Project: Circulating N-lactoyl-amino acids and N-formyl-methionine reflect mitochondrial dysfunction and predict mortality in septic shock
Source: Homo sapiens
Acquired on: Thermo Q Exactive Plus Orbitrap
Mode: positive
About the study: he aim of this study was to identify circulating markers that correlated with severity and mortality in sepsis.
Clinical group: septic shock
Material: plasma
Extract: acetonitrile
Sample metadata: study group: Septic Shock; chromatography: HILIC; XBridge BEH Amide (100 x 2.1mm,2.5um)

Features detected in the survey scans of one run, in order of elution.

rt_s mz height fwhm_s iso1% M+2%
284 202.155 1.6e5 5 - -
286 175.108 1.2e6 7 7 -
286 134.118 9.5e5 5 - -
286 293.056 8.5e5 6 - -
286 94.065 5.4e5 6 - -
286 307.026 5.3e5 6 - -
286 226.045 4.6e5 6 - -
286 118.065 4.2e5 4 - -
286 271.075 3.9e5 8 - -
286 258.108 3.7e5 5 - -
286 350.121 2.8e5 12 - -
286 126.066 2.3e5 6 - -
286 243.984 2.0e5 7 - -
286 686.152 1.7e5 7 - -
286 408.098 1.5e5 7 - -
286 103.531 1.2e5 8 - -
286 386.116 1.2e5 18 - -
286 309.031 1.0e5 5 - -
286 449.006 1.0e5 6 - -
286 146.060 5.8e4 13 - -
286 167.090 5.5e4 12 - -
287 95.049 1.1e6 6 - -
287 204.063 1.0e6 5 - -
287 380.095 9.6e5 5 16 -
287 244.079 6.5e5 9 - -
287 228.010 5.9e5 8 - -
287 427.024 5.1e5 6 - -
287 539.187 4.6e5 5 - -
287 183.079 4.4e5 6 - -
287 121.065 3.9e5 7 - -
287 433.031 3.9e5 7 - -
287 375.139 3.5e5 6 - -
287 799.109 3.3e5 6 38 -
287 396.069 3.1e5 5 - -
287 107.049 2.7e5 6 - -
287 402.077 1.8e5 5 - -
287 205.097 1.8e5 6 - -
287 137.060 1.8e5 5 - -
287 206.028 1.7e5 5 - -
287 103.054 1.6e5 7 - -
287 134.060 1.6e5 9 - -
287 438.234 1.4e5 5 - -
287 220.037 1.2e5 5 - -
287 251.196 1.1e5 5 - -
287 109.065 1.1e5 6 - -
287 104.690 1.1e5 18 - -
287 223.108 8.8e4 5 - -
287 168.063 8.8e4 6 - -
287 201.160 8.5e4 6 - -
287 77.038 8.3e4 5 - -
287 207.059 8.2e4 8 - -
287 180.749 7.9e4 5 - -
287 168.044 7.3e4 5 - -
287 115.087 6.3e4 12 - -
287 115.050 5.4e4 13 - -
288 320.197 4.3e5 7 - -
288 196.023 4.2e5 6 - -
288 390.105 4.0e5 5 - -
288 157.080 3.6e5 14 - -
288 407.075 3.3e5 5 - -
288 767.349 2.2e5 6 - -
288 408.073 2.2e5 6 - -
288 246.095 1.9e5 5 - -
288 348.068 1.8e5 8 - -
288 349.073 1.6e5 7 - -
288 194.045 1.5e5 7 - -
288 90.091 1.4e5 13 - -
288 197.053 1.3e5 6 - -
288 164.070 1.1e5 8 - -
288 101.071 1.0e5 12 - -
288 416.166 9.0e4 7 - -
288 150.055 8.5e4 5 - -
288 455.179 6.4e4 8 - -
288 189.123 5.2e4 9 - -
289 721.144 6.8e5 4 - -
289 387.150 4.9e5 7 - -
289 246.108 4.4e5 7 - -
289 319.107 3.7e5 14 - -
289 486.187 3.1e5 6 - -
289 577.087 2.9e5 5 - -
289 388.040 2.5e5 5 - -
289 555.106 2.0e5 5 - -
289 196.108 1.8e5 6 - -
289 276.181 1.1e5 7 - -
289 477.213 1.1e5 14 - -
289 337.176 1.0e5 9 - -
289 216.027 9.8e4 5 - -
289 245.948 7.6e4 7 - -
289 76.039 7.3e4 40 - -
289 501.198 6.9e4 12 - -
289 611.343 6.8e4 9 - -
289 392.288 4.0e4 9 - -
290 699.162 5.6e5 5 - -
290 103.087 3.7e5 8 - -
290 136.043 3.2e5 8 - -
290 187.108 2.3e5 8 - -
290 175.071 1.9e5 6 - -
290 373.160 1.7e5 8 - -
290 459.197 1.4e5 6 - -
290 194.102 1.1e5 13 - -
